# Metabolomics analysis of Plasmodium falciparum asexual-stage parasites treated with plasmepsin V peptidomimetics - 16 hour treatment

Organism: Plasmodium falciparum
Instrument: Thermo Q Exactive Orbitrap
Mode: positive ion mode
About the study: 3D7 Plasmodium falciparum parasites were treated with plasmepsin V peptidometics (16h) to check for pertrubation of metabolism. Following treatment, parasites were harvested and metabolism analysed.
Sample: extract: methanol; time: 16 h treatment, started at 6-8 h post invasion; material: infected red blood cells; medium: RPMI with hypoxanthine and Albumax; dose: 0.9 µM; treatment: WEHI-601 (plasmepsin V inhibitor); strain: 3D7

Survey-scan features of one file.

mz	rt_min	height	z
1158.718	8.71	4.1e4	-
163.133	8.71	3.9e4	-
299.712	8.71	3.9e4	-
224.111	8.72	2.5e5	-
372.043	8.72	6.2e4	-
790.318	8.72	4.9e4	-
340.326	8.72	4.8e4	-
581.837	8.72	4.7e4	-
173.129	8.72	4.3e4	-
365.205	8.72	4.2e4	-
266.079	8.75	2.6e5	-
306.072	8.75	1.1e5	-
611.866	8.75	4.1e4	-
928.756	8.77	4.3e4	-
171.149	8.79	1.0e5	-
267.173	8.79	5.8e4	-
517.864	8.79	4.9e4	-
128.943	8.79	4.8e4	-
317.172	8.79	4.5e4	-
269.194	8.79	4.0e4	-
348.773	8.79	3.8e4	-
151.061	8.80	2.2e5	-
343.160	8.80	1.1e5	-
106.971	8.80	8.1e4	-
250.188	8.80	5.7e4	-
466.850	8.80	4.1e4	-
1273.702	8.80	4.1e4	-
340.190	8.82	4.4e4	-
302.565	8.82	4.2e4	-
412.795	8.83	3.9e4	-
696.817	8.85	7.3e4	-
227.199	8.85	7.1e4	-
885.293	8.85	5.4e4	-
195.065	8.85	5.3e4	-
128.963	8.86	5.4e4	-
124.087	8.86	4.9e4	-
528.854	8.86	4.2e4	-
782.771	8.88	4.4e4	-
159.149	8.88	3.8e4	-
340.302	8.90	8.1e4	-
1242.702	8.90	5.9e4	-
190.107	8.90	4.5e4	-
1147.728	8.90	4.3e4	-
381.878	8.90	4.2e4	-
623.827	8.90	3.9e4	-
969.273	8.90	3.9e4	-
187.126	8.90	3.7e4	-
161.096	8.91	1.2e5	-
296.051	8.91	4.9e4	-
170.950	8.91	3.7e4	-
132.065	8.93	1.4e5	-
383.120	8.93	6.8e4	-
218.110	8.93	6.1e4	-
148.039	8.93	4.4e4	-
342.265	8.93	4.3e4	-
332.257	8.93	3.7e4	-
256.059	8.94	1.1e5	-
400.243	8.94	9.9e4	-
150.112	8.94	7.4e4	-
435.855	8.94	5.3e4	-
1011.768	8.94	3.7e4	-
361.139	8.96	2.3e5	1
1021.755	8.96	9.6e4	-
453.277	8.96	7.2e4	-
128.943	8.96	6.5e4	-
227.152	8.96	5.9e4	-
864.786	8.96	3.8e4	-
676.808	8.98	1.1e5	-
414.234	8.99	1.5e5	1
1158.719	8.99	4.3e4	-
937.773	9.01	8.7e4	-
274.122	9.01	5.8e4	-
843.802	9.01	4.3e4	-
1074.737	9.02	6.6e4	-
927.782	9.02	4.1e4	-
530.828	9.04	6.9e4	-
128.943	9.04	5.3e4	-
212.033	9.05	1.2e5	-
112.087	9.05	1.1e5	-
166.975	9.05	7.9e4	-
130.966	9.05	7.7e4	-
284.222	9.05	6.1e4	-
698.787	9.05	5.3e4	-
185.042	9.05	5.1e4	-
748.329	9.05	5.0e4	-
196.105	9.05	4.0e4	-
345.086	9.07	1.8e5	1
592.799	9.07	6.2e4	-
146.117	9.07	4.6e4	-
791.791	9.07	4.5e4	-
215.048	9.09	1.8e5	-
300.204	9.09	8.6e4	-
1178.728	9.09	6.6e4	-
252.133	9.09	4.5e4	-
163.075	9.09	4.5e4	-
277.730	9.09	4.3e4	-
1220.718	9.10	8.5e4	-
581.837	9.10	4.9e4	-
212.129	9.10	4.5e4	-
537.874	9.12	7.8e4	-
128.970	9.12	5.4e4	-
327.008	9.12	5.1e4	-
927.284	9.12	4.9e4	-
1158.716	9.12	4.3e4	-
759.819	9.12	4.1e4	-
621.855	9.13	1.3e5	-
340.327	9.13	6.8e4	-
696.817	9.13	5.7e4	-
864.783	9.13	5.5e4	-
227.213	9.13	5.0e4	-
453.448	9.13	4.5e4	-
231.185	9.13	4.0e4	-
462.348	9.15	9.8e4	-
212.074	9.15	5.7e4	-
948.763	9.15	4.9e4	-
128.935	9.15	4.0e4	-
259.165	9.15	3.8e4	-
707.809	9.15	3.7e4	-
705.837	9.17	1.4e5	-
590.855	9.17	1.0e5	-
276.195	9.17	6.9e4	-
158.154	9.18	6.0e4	-
539.846	9.18	5.8e4	-
833.783	9.18	5.2e4	-
497.337	9.18	5.0e4	-
373.232	9.20	1.8e5	-
758.819	9.20	1.7e5	-
486.834	9.20	1.1e5	-
298.150	9.20	1.0e5	-
1262.710	9.20	4.8e4	-
706.338	9.20	4.5e4	-
623.828	9.20	4.4e4	-
186.123	9.21	8.4e4	-
255.145	9.21	7.0e4	-
1105.736	9.21	6.1e4	-
612.836	9.21	6.0e4	-
156.076	9.21	4.9e4	-
269.096	9.21	4.5e4	-
106.086	9.21	3.7e4	-
1000.275	9.21	3.7e4	-
223.096	9.23	1.5e5	-
727.819	9.23	1.2e5	-
212.087	9.23	1.1e5	-
675.338	9.23	5.8e4	-
212.056	9.23	5.3e4	-
239.127	9.23	4.4e4	-
453.221	9.23	3.9e4	-
674.836	9.24	1.6e5	-
999.773	9.24	9.5e4	-
357.282	9.24	8.0e4	-
717.329	9.24	5.7e4	-
832.311	9.24	4.8e4	-
341.885	9.24	4.2e4	-
811.801	9.26	9.0e4	-
790.320	9.26	3.8e4	-
210.133	9.28	2.3e5	-
874.302	9.28	4.3e4	-
302.898	9.28	3.7e4	-
873.800	9.29	1.1e5	-
915.792	9.29	9.7e4	-
506.873	9.29	6.4e4	-
173.080	9.29	5.8e4	-
759.320	9.29	5.7e4	-
177.091	9.29	5.3e4	-
172.116	9.29	4.3e4	-
1273.701	9.29	3.8e4	-
100.112	9.31	9.8e4	-
221.059	9.31	6.7e4	-
374.236	9.31	4.8e4	-
114.055	9.31	3.9e4	-
393.863	9.32	1.2e5	-
979.765	9.32	8.4e4	-
1242.700	9.32	6.1e4	-
717.829	9.32	5.5e4	-
128.938	9.32	4.7e4	-
748.327	9.32	4.3e4	-
1116.731	9.34	6.3e4	-
1083.753	9.34	5.8e4	-
326.280	9.34	4.9e4	-
1011.266	9.34	4.3e4	2
615.181	9.34	4.0e4	-
927.285	9.34	3.8e4	2
831.810	9.36	1.4e5	-
990.755	9.36	8.7e4	-
258.279	9.36	6.1e4	-
340.225	9.37	8.3e4	-
158.117	9.37	5.8e4	-
348.773	9.37	4.7e4	-
114.066	9.39	2.1e5	-
212.057	9.39	8.0e4	-
128.936	9.39	5.8e4	-
344.200	9.39	5.6e4	-
801.812	9.39	4.4e4	-
665.818	9.40	4.6e4	-
1041.764	9.42	6.1e4	-
227.212	9.42	4.9e4	-
128.969	9.42	4.3e4	-
128.964	9.42	4.2e4	-
297.921	9.42	3.7e4	-
1158.721	9.44	4.1e4	-
343.306	9.45	1.1e5	-
142.086	9.45	4.2e4	-
343.197	9.47	2.3e5	-
225.098	9.47	1.8e5	-
294.154	9.47	4.6e4	-
285.240	9.47	4.1e4	-
177.054	9.47	3.9e4	-
194.084	9.48	1.3e5	-
104.070	9.48	1.2e5	-
256.059	9.48	8.7e4	-
162.076	9.48	6.7e4	-
1147.727	9.48	6.0e4	-
1032.748	9.48	5.8e4	-
1021.757	9.50	7.1e4	-
342.265	9.50	5.0e4	-
199.169	9.50	4.8e4	-
885.292	9.50	4.7e4	-
200.128	9.51	8.9e4	-
788.611	9.51	5.7e4	-
192.123	9.51	4.6e4	-
559.856	9.53	6.9e4	-
124.087	9.53	3.8e4	-
99.091	9.53	3.7e4	-
212.074	9.55	8.6e4	-
212.122	9.55	7.1e4	-
227.138	9.55	5.0e4	-
360.255	9.55	4.7e4	-
236.073	9.56	7.4e4	-
466.843	9.56	5.5e4	-
219.097	9.58	1.3e5	-
188.031	9.58	4.8e4	-
215.094	9.58	4.3e4	-
192.138	9.59	1.5e5	-
212.116	9.59	8.1e4	-
560.739	9.59	5.2e4	-
193.143	9.59	4.9e4	-
174.076	9.63	1.0e5	-
340.190	9.63	7.3e4	-
245.186	9.63	7.3e4	-
221.059	9.63	6.7e4	-
212.061	9.63	6.7e4	-
677.209	9.63	5.2e4	-
656.167	9.63	5.1e4	-
439.179	9.63	5.1e4	-
549.747	9.63	5.1e4	-
453.238	9.63	4.8e4	-
347.123	9.64	1.4e5	-
239.202	9.64	4.7e4	-
250.118	9.66	9.4e4	-
149.059	9.67	6.3e4	-
166.072	9.67	5.0e4	-
618.181	9.69	1.4e5	-
316.014	9.69	1.1e5	-
614.179	9.69	1.0e5	-
392.286	9.69	6.0e4	-
418.201	9.72	1.3e5	-
168.076	9.72	6.5e4	-
679.449	9.72	4.4e4	-
251.045	9.72	3.9e4	-
239.152	9.74	1.4e5	-
676.206	9.75	1.3e5	-
356.006	9.75	9.1e4	-
250.042	9.77	2.6e5	-
210.050	9.77	1.8e5	-
277.104	9.77	1.3e5	-
709.902	9.77	8.2e4	-
300.204	9.77	7.8e4	-
244.111	9.78	4.1e5	-
224.128	9.78	1.9e5	-
179.107	9.78	1.5e5	-
421.978	9.78	8.9e4	-
239.009	9.78	8.4e4	-
284.221	9.78	3.9e4	-
131.053	9.78	3.8e4	-
404.184	9.80	2.1e5	-
183.107	9.80	1.1e5	-
162.022	9.81	1.4e5	-
842.799	9.81	1.3e5	-
464.333	9.81	9.5e4	-
678.904	9.81	6.7e4	-
702.980	9.83	1.1e5	-
159.048	9.83	8.4e4	-
682.519	9.83	4.8e4	-
114.091	9.84	1.0e5	-
197.078	9.86	1.5e5	-
451.007	9.86	1.2e5	-
370.955	9.86	5.8e4	-
160.024	9.88	2.3e5	-
175.001	9.88	2.0e5	-
762.885	9.88	1.3e5	-
370.115	9.88	7.0e4	-
376.146	9.89	2.4e5	-
329.181	9.89	2.3e5	-
331.755	9.89	1.3e5	-
286.974	9.89	7.7e4	-
348.974	9.89	7.5e4	-
410.974	9.89	6.3e4	-
168.088	9.89	5.4e4	-
137.088	9.92	4.2e5	-
137.069	9.92	4.1e5	-
139.050	9.92	2.5e5	-
349.766	9.92	2.0e5	-
99.091	9.92	1.9e5	-
110.035	9.92	1.7e5	-
137.001	9.94	2.7e5	-
383.137	9.94	2.3e5	-
200.128	9.94	2.0e5	-
419.107	9.94	1.7e5	-
88.075	9.94	1.4e5	-
391.283	9.95	2.1e5	-
159.014	9.95	1.8e5	-
752.211	9.95	6.5e4	-
349.264	9.97	3.3e5	-
195.101	9.97	2.3e5	-
676.206	9.97	9.2e4	-
171.113	9.98	3.9e5	-
212.084	9.98	9.9e4	-
159.050	9.98	7.1e4	-
239.013	10.02	2.0e5	-
88.075	10.03	1.8e5	-
209.165	10.03	1.3e5	-
400.244	10.03	7.4e4	-
199.216	10.03	5.6e4	-
279.158	10.05	2.0e5	-
451.034	10.05	1.8e5	-
263.095	10.05	1.3e5	-
356.279	10.06	2.9e5	-
171.149	10.06	1.2e5	-
556.997	10.06	7.0e4	-
324.064	10.08	1.7e5	-
331.756	10.08	1.1e5	-
239.052	10.09	4.0e5	-
88.075	10.09	1.6e5	-
473.015	10.11	1.9e5	-
144.113	10.11	1.7e5	-
144.081	10.11	1.1e5	-
702.978	10.12	1.8e5	-
104.070	10.12	7.2e4	-
390.129	10.14	3.1e5	-
264.086	10.14	1.7e5	-
745.216	10.14	1.1e5	-
247.166	10.14	7.6e4	-
261.116	10.16	2.1e5	-
368.148	10.16	1.6e5	-
152.031	10.17	2.9e5	-
411.015	10.17	2.2e5	-
145.099	10.17	1.1e5	-
349.766	10.19	2.1e5	-
174.014	10.19	6.5e4	-
436.145	10.20	1.9e5	-
195.995	10.20	1.6e5	-
146.980	10.20	1.5e5	-
305.052	10.20	1.5e5	-
247.092	10.22	3.2e5	-
88.075	10.22	2.4e5	-
190.082	10.22	8.2e4	-
214.100	10.23	1.3e5	-
250.119	10.25	6.0e4	-
130.054	10.26	1.1e5	-
340.237	10.28	1.4e5	-
216.058	10.31	4.0e5	-
100.112	10.32	1.2e5	-
249.184	10.34	3.2e5	-
279.098	10.34	2.9e5	-
441.253	10.34	2.7e5	-
88.074	10.36	1.9e5	-
302.114	10.39	3.9e5	-
627.131	10.40	4.2e5	-
651.709	10.42	4.0e5	-
545.147	10.42	3.7e5	-
186.112	10.42	1.6e5	-
131.117	10.48	1.5e5	-
900.294	10.49	2.6e5	-
770.756	10.49	2.4e5	-
263.095	10.51	2.1e5	-
108.376	10.52	2.2e5	-
465.274	10.52	2.1e5	-
221.095	10.52	1.8e5	-
92.044	10.52	1.4e5	-
342.168	10.54	2.3e5	-
630.225	10.55	3.9e5	-
113.107	10.55	2.9e5	-
741.282	10.58	4.1e5	-
118.090	10.60	2.3e5	-
302.113	10.61	1.8e5	-
261.143	10.64	3.1e5	-
118.076	10.69	2.1e5	-
681.516	10.71	2.8e5	-
148.060	10.71	2.5e5	-
702.493	10.71	2.2e5	-
137.046	10.71	2.1e5	-
140.068	10.71	1.8e5	-
236.073	10.71	9.0e4	-
100.112	10.71	8.4e4	-
118.077	10.72	2.5e5	-
291.069	10.72	1.3e5	-
702.980	10.72	1.1e5	-
119.083	10.74	1.4e5	-
132.120	10.75	2.0e5	-
212.134	10.75	1.2e5	-
